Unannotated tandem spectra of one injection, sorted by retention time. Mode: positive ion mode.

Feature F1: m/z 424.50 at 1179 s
strong (>30%): 371.2937 372.2981 401.3051 403.3211 405.3335 411.3188 419.3148 421.3259
medium (5-30%): 373.2906 383.2952 385.3109 387.3261 389.3077 391.2866 405.2402 413.2733 413.3409 414.3442

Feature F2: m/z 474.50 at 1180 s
strong (>30%): 279.2329 341.0154 401.3248 403.3173 405.3280 421.3279 427.3163 429.3347 431.3428 445.1156 445.3303 447.3452 457.2369 459.3039 461.3226 462.3260 463.3366 465.3551

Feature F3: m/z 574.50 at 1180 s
strong (>30%): 562.3271 563.3314
medium (5-30%): 104.1074 503.2533 504.2558 519.4054 559.3969 561.3104 564.3292 565.3346 567.3299 571.3369
weak (<5%): 279.2314 551.3857 560.4014 569.3305

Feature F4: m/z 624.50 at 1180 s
strong (>30%): 355.0675 610.1824 611.1839 611.3557 612.3626 617.4194
medium (5-30%): 184.0732 562.3259 603.3983 605.4338 607.3633 609.3585 612.1848 613.1851 613.3546 616.1727 618.4431 619.3918

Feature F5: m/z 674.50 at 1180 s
strong (>30%): 184.0740 655.3849 656.3879 661.4314
medium (5-30%): 429.0889 616.1821 651.4125 653.4443 656.4965 657.3746 658.4865 659.4259 662.4249 663.4199 664.4466 665.4358 666.4666 667.4522

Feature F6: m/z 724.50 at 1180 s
strong (>30%): 184.0720 700.4123 701.4043 703.5632 713.4933 714.4919 722.4991
medium (5-30%): 283.2576 562.3322 654.4280 703.4492 704.5639 705.4569 705.5814 708.4616 715.4924 717.3990 720.5296

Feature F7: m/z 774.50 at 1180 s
strong (>30%): 184.0736 756.5493 766.5325
medium (5-30%): 562.3246 752.4918 754.5135 755.5359 757.5516 758.2307 758.5539 759.5776 760.5958 765.5506 767.5313 768.5069 769.5396 770.5280 771.5364

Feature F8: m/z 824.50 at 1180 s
strong (>30%): 184.0740 371.2961 806.5695 807.5753 820.5240 821.5316
medium (5-30%): 372.2970 546.3475 562.3338 761.4573 804.5406 805.5632 808.5728 809.5895 810.5756 813.6313 814.5934 822.5330

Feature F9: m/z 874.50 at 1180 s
strong (>30%): 546.3428 562.3256 563.3350 627.5258 852.5355 854.6082 855.5812 870.5361
medium (5-30%): 599.5018 603.5339 853.4962 856.5622 861.5234 864.6582 865.6476 869.5134 871.4963 872.5447

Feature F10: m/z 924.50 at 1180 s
strong (>30%): 546.3456 562.3237 919.5637
medium (5-30%): 501.2937 524.3672 527.3403 547.3581 563.3167 564.3275 901.5320 902.9627 904.5993 907.2814 907.4896 908.2391 909.6131 922.0313 922.6349

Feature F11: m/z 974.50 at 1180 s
strong (>30%): 546.3551 562.3295
medium (5-30%): 503.2321 524.3730 525.3675 545.2098 547.3595 563.3289 564.3255 952.6097 954.6359 958.6707 961.5343 961.6169 963.5961 967.5459 967.6839 968.5640

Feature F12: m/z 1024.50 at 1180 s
strong (>30%): 546.3538 562.3290 563.3352
medium (5-30%): 524.3692 541.2715 547.3563 564.3270 581.2726 1001.5890 1007.5660 1008.7048 1010.7321 1011.5375 1011.6964 1012.6939 1013.5781 1014.6354 1018.6646

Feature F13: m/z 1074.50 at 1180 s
strong (>30%): 546.3518 562.3282 563.3275
medium (5-30%): 547.3681 564.3303 1050.6176 1051.6904 1051.9412 1052.5627 1055.6666 1062.4387 1064.6033 1065.5902 1065.6512 1067.7025 1068.9674 1070.6727 1071.5309

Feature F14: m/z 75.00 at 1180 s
strong (>30%): 59.0486
medium (5-30%): 53.0017 53.0389 58.0654 58.8683 60.0464 61.0274 69.0439 70.0638
weak (<5%): 65.0396 72.0442

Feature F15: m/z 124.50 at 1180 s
strong (>30%): 58.0641 59.0474 65.0377 118.0838 121.0267
medium (5-30%): 59.0717 72.0796 73.0635 77.0379 79.0516 91.0522 93.0323 93.0617 106.0645 109.0090 119.0870 120.0799 122.0954

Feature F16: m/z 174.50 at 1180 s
strong (>30%): 149.0228 158.1544
medium (5-30%): 59.0496 73.0658 79.0526 102.0932 107.0473 121.0301 130.0624 132.0786 135.0431 150.0264 156.0887 157.0892 161.1029 162.1122 170.0959 171.1470

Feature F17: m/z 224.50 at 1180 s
strong (>30%): 149.0240 205.1606
medium (5-30%): 93.0709 95.0867 121.0299 133.1033 145.1042 150.0267 151.0786 159.0675 173.0882 177.1311 206.1632 207.1634 209.1528 214.0888 219.1763 220.1838

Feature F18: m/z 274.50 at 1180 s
strong (>30%): 149.0232
medium (5-30%): 57.0698 74.0966 150.0263 205.0859

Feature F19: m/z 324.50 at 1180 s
strong (>30%): 107.0476 147.0817 149.0581 181.0853 186.2208 237.1524 281.2481 283.2633 295.2270 300.3547 301.1404 304.3000 310.2425 317.1159 317.2088
medium (5-30%): 217.1939 265.2564 293.2082

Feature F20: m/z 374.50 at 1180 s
strong (>30%): 371.2964
medium (5-30%): 133.0989 135.1163 147.1174 149.0224 161.1322 201.1618 215.1787 279.2306 303.2477 319.2650 329.2458 331.2615 343.2625 347.2596 349.2781 350.2812 372.2976

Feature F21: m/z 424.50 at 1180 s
strong (>30%): 371.2951 372.2954 387.3241 401.3049 403.3199 405.3241 419.3159 421.3313
medium (5-30%): 373.2874 383.2900 385.3133 389.2928 391.2774 405.2369 407.3003 409.2919 411.3173 414.3460

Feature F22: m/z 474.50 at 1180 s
strong (>30%): 341.0151 401.3271 403.3218 411.3250 419.3156 421.3301 427.3206 429.3367 431.3460 445.3338 447.3477 452.3707 459.3085 461.3229 463.3419 464.3457 465.3554
medium (5-30%): 279.2296

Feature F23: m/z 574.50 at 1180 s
strong (>30%): 562.3268 563.3311
medium (5-30%): 104.1072 503.2528 504.2592 519.4025 555.3534 557.3698 559.3937 560.3941 563.2120 564.3289 565.3306 567.3348 571.3423
weak (<5%): 505.2474 561.3090 569.3267

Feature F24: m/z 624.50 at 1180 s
strong (>30%): 610.1830 611.3536 612.3484 613.3348 617.4167
medium (5-30%): 355.0682 546.3492 562.3252 601.3931 603.4050 607.3619 609.3489 611.1816 612.1840 616.1716 618.4280 619.4019 621.3914

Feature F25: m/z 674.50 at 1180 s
strong (>30%): 184.0727 655.3838 656.3912 661.4210
medium (5-30%): 616.1794 653.4389 654.4434 656.4962 657.3793 657.5032 659.3887 660.3975 662.4247 663.4144 664.4554 665.4294 666.4521 667.4498

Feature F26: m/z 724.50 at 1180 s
strong (>30%): 184.0737 700.4156 701.4083 703.5621 713.5026 714.5020 722.5057
medium (5-30%): 562.3303 654.4331 655.4265 704.5773 706.4881 715.3707 715.5059 718.5591 719.5461 721.4059 724.5030

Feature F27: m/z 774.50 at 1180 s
strong (>30%): 184.0736 756.5492
medium (5-30%): 562.3223 750.5417 753.4626 755.5270 757.5663 758.2195 758.4686 758.5687 759.2282 759.5636 760.5948 766.5282 767.5327 768.1767 768.5003 770.5362

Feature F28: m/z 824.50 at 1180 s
strong (>30%): 184.0709 371.2924 806.5696 807.5703 820.5219 821.5242
medium (5-30%): 562.3222 761.4469 804.5406 805.5488 808.5804 810.5684 813.6181 814.5452 814.6249 815.5844 818.4919 822.5154

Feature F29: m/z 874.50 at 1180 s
strong (>30%): 477.2946 546.3481 562.3246 563.3253 854.5792 856.5795 860.5203 870.5536
medium (5-30%): 445.2826 565.2366 784.4158 852.5339 853.4608 853.6151 866.5409 867.5400 869.5317 871.5432

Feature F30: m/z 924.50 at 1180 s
strong (>30%): 546.3510 562.3254
medium (5-30%): 541.2665 563.3328 900.5573 901.5481 905.3742 907.2656 908.6464 909.5490 910.4545 913.5765 914.5643 915.4709 916.5931 920.5887 921.5032 922.5262

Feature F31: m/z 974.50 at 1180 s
strong (>30%): 546.3503 562.3279
medium (5-30%): 298.3423 524.3756 547.3504 563.3380 564.3313 951.5576 952.6600 960.1417 960.4885 962.4791 962.6086 963.5690 965.5038 965.5695 967.5902 970.5726

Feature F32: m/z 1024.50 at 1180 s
strong (>30%): 546.3549 562.3273 563.3318
medium (5-30%): 524.3687 547.3538 564.3323 1000.6694 1001.6130 1004.5691 1005.6390 1006.6099 1007.6078 1012.6281 1013.6998 1015.6462 1018.6225 1020.6447 1022.4941

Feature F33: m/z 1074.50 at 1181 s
strong (>30%): 546.3559 562.3223 563.3228
medium (5-30%): 298.3462 524.3685 547.3534 564.3329 1050.7113 1051.6676 1052.6970 1053.4215 1053.6810 1054.5828 1062.7130 1066.6073 1067.7140 1068.5610 1070.7120

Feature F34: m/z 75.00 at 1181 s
strong (>30%): 59.0488
medium (5-30%): 53.0017 53.0382 58.8674 60.0460 60.0792 61.0315 69.0444 70.0634

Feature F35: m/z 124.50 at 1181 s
strong (>30%): 58.0639 59.0481 65.0367 73.0621 118.0851 121.0270
medium (5-30%): 59.0724 72.0792 77.0361 78.0341 91.0509 106.0638 107.0515 108.0755 109.0792 114.0909 119.0856 122.0953

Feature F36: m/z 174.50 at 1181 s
strong (>30%): 149.0246 158.1553
medium (5-30%): 73.0661 91.0533 93.0673 102.0915 121.0267 123.1159 133.0658 135.0449 135.1028 152.1395 158.0975 159.0845 159.1581 163.1237 169.0973 171.1002

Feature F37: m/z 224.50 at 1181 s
strong (>30%): 149.0241 205.1591
medium (5-30%): 69.0718 77.0386 81.0709 91.0547 93.0699 121.0309 129.0708 159.0694 165.0574 177.0530 177.1304 207.1715 217.1130 219.1806 220.1917 222.1175

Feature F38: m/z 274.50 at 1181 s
strong (>30%): 149.0233
medium (5-30%): 74.0958 150.0258 205.0857
weak (<5%): 57.0690

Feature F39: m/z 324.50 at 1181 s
strong (>30%): 147.0780 181.0848 186.2185 217.1965 237.1491 265.2537 281.2449 283.2612 295.2264 300.3536 301.1395 304.2947 317.1160 317.2068
medium (5-30%): 149.0574 277.2129 279.2328 313.2509

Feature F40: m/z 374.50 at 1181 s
strong (>30%): 371.2933 372.2958
medium (5-30%): 133.0973 149.0231 163.0746 319.2635 329.2483 331.2636 339.2695 343.2595 347.2568 349.2750 350.2785 355.2617 361.2768 365.2671 368.3118 369.2392

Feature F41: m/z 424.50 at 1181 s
strong (>30%): 371.2938 372.3008 401.3009 403.3185 419.3146 421.3293
medium (5-30%): 161.1314 373.2792 383.2927 385.3079 387.3281 389.3092 391.2885 393.3018 403.2221 405.3301 411.3217 413.3313

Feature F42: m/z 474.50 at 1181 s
strong (>30%): 279.2321 403.3179 411.3231 413.3329 421.3287 427.3218 429.3367 431.3453 445.3318 447.3454 449.3598 457.2328 459.3076 461.3240 462.3265 463.3419 464.3428 465.3546

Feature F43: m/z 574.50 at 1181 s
strong (>30%): 562.3268 563.3291
medium (5-30%): 104.1075 503.2558 504.2571 519.4077 520.4045 551.3765 555.3475 559.3967 561.3104 564.3308 565.3321 567.3260 568.3344 569.3179 571.3333
weak (<5%): 572.3400

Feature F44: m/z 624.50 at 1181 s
strong (>30%): 610.1839 611.3519 612.3564 613.3332 617.4219
medium (5-30%): 184.0735 355.0646 562.3263 601.3962 603.3882 605.3733 607.4030 611.1825 612.1762 614.3433 616.1761 618.4280 619.4006

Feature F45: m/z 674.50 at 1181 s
strong (>30%): 184.0724 655.3813 656.3805 656.4891 661.4092
medium (5-30%): 429.0861 616.1807 651.4250 652.3050 653.4402 657.3784 657.4968 659.3934 662.4254 663.4268 664.4299 665.4290 666.4503

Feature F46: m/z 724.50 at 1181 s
strong (>30%): 184.0746 701.4114 713.5090 714.5083 722.5099
medium (5-30%): 562.3232 654.4255 700.4157 702.4172 703.5898 705.3827 705.5817 706.5094 708.4761 709.4319 715.4943 719.5336 724.5083

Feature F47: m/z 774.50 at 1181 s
strong (>30%): 184.0734 766.5387
medium (5-30%): 185.0755 562.3256 756.5580 757.5624 758.2299 758.5782 759.2224 759.5591 760.2245 761.5989 762.5694 767.4496 767.5589 768.5328 770.5132 771.4996

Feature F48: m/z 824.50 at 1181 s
strong (>30%): 804.5356 806.5665 807.5724 808.5779 820.5181 821.5172
medium (5-30%): 184.0719 371.2911 389.3033 562.3290 761.4551 805.5629 809.5628 810.5508 813.6083 814.5817 818.5156 822.5431

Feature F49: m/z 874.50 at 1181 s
strong (>30%): 485.3196 562.3222 603.5377 820.5087 824.0534 852.5287 853.5651 854.5612 855.5860 856.5287 857.5603 858.5613 860.5503 862.5952 864.3441 864.5207 870.5192 872.5454

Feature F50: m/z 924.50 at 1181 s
strong (>30%): 503.2780 524.3782 546.3457 547.3544 562.3255 901.5484 905.5206 908.6383 921.5554
medium (5-30%): 298.3453 501.2917 563.3245 564.3223 906.5565 907.3169 909.5345 916.5599 922.4860

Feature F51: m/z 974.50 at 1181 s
strong (>30%): 546.3492 562.3290 563.3295
medium (5-30%): 519.1935 524.3774 525.3609 547.3593 951.5634 952.6157 954.6334 956.6813 957.5152 965.3903 965.6565 967.6309 969.5037 970.6301 971.6199

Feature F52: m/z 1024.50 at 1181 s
strong (>30%): 546.3549 562.3253 563.3276
medium (5-30%): 524.3641 547.3577 559.2635 561.3093 564.3297 565.3101 1001.5078 1004.6610 1005.5518 1008.6908 1011.4662 1014.9847 1016.3022 1016.7221 1019.6472

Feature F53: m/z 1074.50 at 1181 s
strong (>30%): 546.3543 562.3251 563.3330
medium (5-30%): 564.3229 565.3435 1051.6171 1052.7445 1053.5942 1055.7002 1057.5686 1063.6111 1063.7531 1064.6208 1065.6873 1068.6338 1068.9841 1069.3650 1072.7067

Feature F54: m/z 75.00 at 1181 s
strong (>30%): 59.0486
medium (5-30%): 53.0008 58.8678 60.0471 61.0276 69.0429 72.0806
weak (<5%): 51.0214 53.0349

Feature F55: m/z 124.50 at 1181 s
strong (>30%): 58.0662 59.0488 65.0395 118.0861 121.0281
medium (5-30%): 59.0724 72.0800 73.0644 77.0385 79.0524 81.0597 91.0568 107.0759 108.0824 110.0611 114.0873 120.0857 122.0942

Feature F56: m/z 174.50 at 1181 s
strong (>30%): 135.0436 149.0233 158.1534
medium (5-30%): 65.0375 73.0629 91.0529 93.0669 105.0690 107.0809 135.0999 147.1060 150.0260 151.1118 158.0942 159.0731 159.1603 162.1130 163.1311

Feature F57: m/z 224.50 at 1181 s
strong (>30%): 149.0241 205.1609
medium (5-30%): 79.0541 91.0548 107.0857 117.0692 119.0865 121.0306 121.1008 145.1042 159.0680 177.1242 205.1118 206.1677 217.1119 219.1761 220.1831 221.1688

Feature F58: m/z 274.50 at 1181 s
strong (>30%): 149.0223
medium (5-30%): 57.0695 74.0956 121.0269 150.0250
weak (<5%): 205.0853

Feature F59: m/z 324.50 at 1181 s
strong (>30%): 147.0789 181.0854 186.2204 237.1471 265.2485 281.2504 283.2597 295.2272 300.3521 304.3006 317.1118 317.2076
medium (5-30%): 149.0596 179.1422 277.2137 301.1376 310.2414 310.3116

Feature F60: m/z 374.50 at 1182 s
strong (>30%): 371.2925 372.2947
medium (5-30%): 133.1007 135.1148 147.1138 149.0225 175.1471 301.2518 329.2474 331.2597 339.2631 343.2605 347.2541 349.2752 350.2810 353.2572 355.2726 361.2717

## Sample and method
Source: Homo sapiens
Mass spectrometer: TripleTOF 5600+
Study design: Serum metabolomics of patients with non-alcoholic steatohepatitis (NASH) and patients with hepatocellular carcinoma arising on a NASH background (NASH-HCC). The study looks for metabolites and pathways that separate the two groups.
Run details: clinical group: NASH with hepatocellular carcinoma; material: serum; method: SWATH positive mode
Project: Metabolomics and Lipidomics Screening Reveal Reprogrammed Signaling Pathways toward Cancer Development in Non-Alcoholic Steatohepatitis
